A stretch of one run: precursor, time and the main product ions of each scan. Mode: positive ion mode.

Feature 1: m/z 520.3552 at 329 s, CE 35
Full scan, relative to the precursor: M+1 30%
55.0381   24; 58.9599   25; 66.8850   32;
119.9157   35; 127.0163   28; 226.9224   33;
251.0465   96; 251.9885   28; 307.1087   79;
331.3928   31; 363.1711   100; 419.2335   67;
475.2977   43; 520.3551   43

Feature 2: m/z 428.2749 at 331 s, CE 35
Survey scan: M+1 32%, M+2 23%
61.8848   26; 66.9030   28; 66.9897   27;
72.8768   25; 81.0321   27; 81.0462   31;
106.9275   37; 120.9384   24; 162.0531   29;
207.8428   27; 252.0823   28; 293.8583   32;
313.8895   27; 317.8903   31; 324.3265   34;
325.3286   100

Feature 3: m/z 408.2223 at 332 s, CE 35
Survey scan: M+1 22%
68.9937   38; 90.8811   34; 138.8430   37;
157.8805   36; 173.0809   78; 195.1225   45;
217.1074   100; 220.9450   42; 301.9753   42;
345.1543   46; 379.8774   54; 381.9887   36;
385.6971   39; 408.2218   48

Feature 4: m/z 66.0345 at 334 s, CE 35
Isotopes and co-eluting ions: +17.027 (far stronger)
51.8086   2; 52.8569   3; 53.1487   2;
53.8733   2; 54.3278   3; 55.4018   3;
55.7750   2; 58.0812   3; 58.9295   3;
59.5109   2; 66.0346   100

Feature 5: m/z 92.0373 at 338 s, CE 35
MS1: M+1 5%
52.0190   100; 65.0267   27; 78.8931   7;
82.8707   8; 92.0374   15

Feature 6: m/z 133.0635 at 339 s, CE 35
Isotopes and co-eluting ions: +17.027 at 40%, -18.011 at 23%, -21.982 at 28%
53.9734   80; 82.8945   87; 93.9599   100

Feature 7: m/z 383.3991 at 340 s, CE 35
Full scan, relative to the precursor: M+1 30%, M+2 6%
69.0706   16; 79.1036   15; 134.0634   16;
158.9424   17; 193.1336   100; 217.8839   53;
313.1757   40; 365.2068   23

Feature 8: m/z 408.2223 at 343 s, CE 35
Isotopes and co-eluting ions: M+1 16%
92.9634   34; 127.1618   35; 173.0809   72;
195.1227   67; 215.2030   31; 217.1069   100;
262.9534   42; 322.9095   70; 323.2068   39;
345.1555   35; 368.9746   35; 408.2230   40

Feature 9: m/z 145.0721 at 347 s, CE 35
100.0795   5; 100.0856   3; 101.0554   6;
101.0615   5; 101.0828   1; 102.0587   3;
121.9665   3; 130.0534   3; 130.0597   2;
131.0567   1; 145.0723   100

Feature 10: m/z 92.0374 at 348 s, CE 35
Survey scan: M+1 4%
52.0190   100; 56.9679   8; 65.0267   24;
92.0374   15

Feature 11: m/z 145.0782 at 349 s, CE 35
100.0794   9; 100.0855   5; 101.0554   10;
101.0615   8; 101.0829   2; 102.0586   6;
121.9664   4; 130.0533   5; 130.0596   3;
145.0785   100

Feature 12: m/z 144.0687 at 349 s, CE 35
99.0760   4; 99.0822   3; 100.0520   5;
100.0581   4; 100.0794   2; 100.0856   1;
101.0553   5; 101.0612   2; 121.9663   1;
129.0498   2; 129.0561   2; 130.0531   1;
144.0687   100

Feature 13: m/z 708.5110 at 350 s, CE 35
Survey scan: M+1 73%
57.0707   23; 66.9252   12; 82.9467   10;
83.0135   12; 126.8468   12; 153.1343   11;
155.1107   10; 255.2560   10; 262.9134   11;
303.7455   11; 327.0783   37; 341.2693   13;
383.1411   35; 418.9582   12; 423.2873   12;
439.2021   57; 459.8656   12; 461.3237   13;
475.1317   13; 495.2653   100; 503.8969   13;
541.0101   11; 551.3287   39; 589.2303   11;
605.6550   12; 607.3909   45; 663.4541   100

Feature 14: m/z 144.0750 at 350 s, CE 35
99.0760   6; 99.0823   5; 100.0520   6;
100.0582   6; 100.0794   3; 100.0857   1;
101.0553   7; 101.0614   3; 121.9664   1;
129.0500   4; 129.0563   3; 130.0534   2;
130.0596   1; 144.0752   100

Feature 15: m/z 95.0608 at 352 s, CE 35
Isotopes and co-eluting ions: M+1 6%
53.9982   16; 54.0346   18; 67.0549   16;
68.0502   13; 70.0568   4; 72.0285   28;
76.9114   5; 95.0608   100

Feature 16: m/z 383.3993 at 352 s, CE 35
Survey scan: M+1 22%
62.0077   14; 67.0108   13; 72.9577   11;
107.9673   22; 145.0861   20; 165.1379   13;
193.1335   100; 196.1691   12; 226.8879   18;
251.9327   12; 313.1752   32; 365.2083   19

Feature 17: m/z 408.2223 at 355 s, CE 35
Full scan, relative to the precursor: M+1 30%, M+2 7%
56.0632   30; 86.0971   41; 89.0604   50;
143.0871   32; 167.9903   33; 173.0810   100;
174.9664   35; 188.1161   39; 195.1228   48;
217.1071   96; 345.1547   73; 408.2236   47

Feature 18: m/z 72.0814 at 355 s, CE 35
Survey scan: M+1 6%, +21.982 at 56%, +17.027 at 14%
53.0394   1; 55.0550   17; 56.0503   1;
57.0581   6; 72.0815   100

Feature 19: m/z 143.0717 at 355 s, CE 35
98.0727   11; 98.0788   4; 99.0486   8;
99.0550   5; 99.0761   9; 99.0822   2;
100.0520   17; 100.0580   4; 101.0554   4;
128.0465   8; 128.0528   3; 129.0501   5;
143.0717   100

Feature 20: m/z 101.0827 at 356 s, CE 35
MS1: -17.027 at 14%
59.0611   1; 72.0716   1; 74.0971   1;
101.0827   100

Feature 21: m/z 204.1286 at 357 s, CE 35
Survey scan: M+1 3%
59.0612   9; 146.0755   100

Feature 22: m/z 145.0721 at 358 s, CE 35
100.0794   5; 100.0856   4; 101.0553   7;
101.0615   4; 101.0827   1; 102.0586   3;
121.9665   1; 130.0534   2; 130.0597   2;
131.0567   1; 145.0723   100

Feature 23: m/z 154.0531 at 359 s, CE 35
58.0659   8; 59.0737   5; 73.0893   5;
126.0915   1; 127.0325   1; 154.0532   100

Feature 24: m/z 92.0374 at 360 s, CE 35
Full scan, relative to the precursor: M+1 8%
52.0190   100; 65.0267   16; 66.0220   11;
68.0405   7; 71.8899   7; 73.9988   8;
92.0373   14

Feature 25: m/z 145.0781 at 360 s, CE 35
100.0794   9; 100.0855   6; 101.0553   10;
101.0615   8; 101.0826   2; 102.0587   4;
121.9664   2; 130.0531   5; 130.0594   4;
131.0566   1; 145.0783   100

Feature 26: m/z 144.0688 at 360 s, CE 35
99.0760   4; 99.0822   3; 100.0519   4;
100.0582   4; 100.0794   2; 100.0856   1;
101.0553   4; 101.0614   1; 102.0586   1;
129.0500   2; 129.0563   2; 130.0534   1;
144.0688   100

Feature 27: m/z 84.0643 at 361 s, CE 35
55.0371   100; 56.0502   29; 84.0642   71

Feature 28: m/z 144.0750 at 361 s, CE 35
99.0761   87; 100.0520   89; 100.0793   41;
101.0553   100; 129.0498   51; 130.0532   19

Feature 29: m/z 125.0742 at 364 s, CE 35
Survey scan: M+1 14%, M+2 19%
102.0224   9; 102.0587   100; 120.0328   5;
125.0750   24

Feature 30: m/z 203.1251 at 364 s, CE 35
59.0611   12; 129.0547   4; 145.0721   100;
145.0785   57; 161.0961   9

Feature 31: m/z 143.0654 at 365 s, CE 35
98.0727   4; 98.0789   1; 99.0487   3;
99.0546   1; 99.0761   2; 100.0519   4;
100.0580   1; 101.0552   1; 128.0465   2;
128.0529   1; 129.0499   1; 143.0655   100

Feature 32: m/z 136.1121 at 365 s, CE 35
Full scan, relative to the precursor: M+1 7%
121.0889   2; 136.1121   100

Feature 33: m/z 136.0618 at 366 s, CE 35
121.0889   7; 136.0619   100

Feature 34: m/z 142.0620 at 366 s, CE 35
97.0693   2; 98.0453   2; 98.0728   4;
99.0486   5; 99.0548   1; 100.0520   2;
127.0433   2; 128.0467   2; 142.0622   100

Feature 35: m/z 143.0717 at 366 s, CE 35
98.0727   12; 98.0788   4; 99.0487   9;
99.0547   4; 99.0760   10; 100.0519   16;
100.0579   5; 101.0551   3; 128.0465   9;
128.0528   3; 129.0499   4; 143.0717   100

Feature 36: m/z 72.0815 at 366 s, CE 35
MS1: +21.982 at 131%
55.0550   17; 56.0502   1; 57.0581   7;
72.0815   100

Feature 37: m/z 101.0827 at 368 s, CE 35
72.0718   1; 101.0827   100

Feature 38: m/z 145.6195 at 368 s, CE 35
100.0796   12; 101.0552   11; 101.0616   9;
101.0828   72; 102.0587   100; 131.0567   46

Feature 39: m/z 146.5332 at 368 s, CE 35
101.0828   67; 102.0587   100; 131.0565   29

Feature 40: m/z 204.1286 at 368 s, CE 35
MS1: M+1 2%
59.0612   9; 146.0755   100

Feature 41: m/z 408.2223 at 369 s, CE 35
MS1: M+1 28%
76.9603   56; 89.0602   66; 110.9837   53;
130.0717   59; 155.8381   59; 173.0809   85;
195.1225   100; 217.1072   91; 322.9106   80;
345.1544   67

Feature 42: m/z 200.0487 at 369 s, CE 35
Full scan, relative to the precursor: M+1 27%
127.0326   100; 200.0489   27

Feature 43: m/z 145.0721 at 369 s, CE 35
100.0794   5; 100.0855   3; 101.0553   6;
101.0615   4; 101.0828   1; 102.0586   3;
130.0533   3; 130.0596   2; 131.0567   1;
145.0722   100

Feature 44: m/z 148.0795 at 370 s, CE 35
101.0827   5; 102.0586   8; 131.0564   2;
133.0607   1; 148.0797   100

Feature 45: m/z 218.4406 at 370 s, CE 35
57.0708   33; 85.0289   94; 95.0499   29;
95.9058   24; 141.0008   33; 174.0220   100

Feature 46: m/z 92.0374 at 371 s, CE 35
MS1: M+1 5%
52.0190   100; 57.0649   7; 58.9671   8;
65.0267   22; 65.0395   7; 92.0375   11

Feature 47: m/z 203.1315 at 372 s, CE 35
59.0611   13; 101.0600   4; 145.0722   100;
145.0786   59; 161.0959   7

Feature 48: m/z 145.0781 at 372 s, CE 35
100.0794   8; 100.0855   6; 101.0553   9;
101.0615   7; 101.0828   1; 102.0585   4;
130.0533   4; 130.0596   3; 131.0567   1;
145.0785   100

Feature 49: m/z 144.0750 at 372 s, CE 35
99.0761   6; 99.0822   4; 100.0520   6;
100.0582   5; 100.0794   3; 101.0553   8;
101.0614   3; 129.0498   4; 129.0561   2;
130.0532   2; 144.0750   100

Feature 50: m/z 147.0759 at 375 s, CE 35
64.9280   12; 87.1004   5; 100.0795   6;
100.0857   6; 101.0554   10; 101.0616   8;
101.0827   8; 102.0587   21; 102.0891   7;
103.0650   8; 123.9646   80; 131.0566   5;
147.0764   100

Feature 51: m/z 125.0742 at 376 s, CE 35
102.0224   7; 102.0586   100; 120.0327   5;
125.0747   28

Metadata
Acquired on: Q Exactive
Study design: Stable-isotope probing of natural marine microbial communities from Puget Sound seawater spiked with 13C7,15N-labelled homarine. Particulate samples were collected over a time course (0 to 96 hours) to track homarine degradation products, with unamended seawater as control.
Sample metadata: treatment: 13C7,15N-labelled homarine; time: 48 hours; dose: 90 nM; setting: Puget Sound seawater, 8 m depth, summer; latitude and longitude as deposited: 48.15 N, 123.01 W; method: HILIC positive mode DDA; material: marine particulate matter on filter
Project: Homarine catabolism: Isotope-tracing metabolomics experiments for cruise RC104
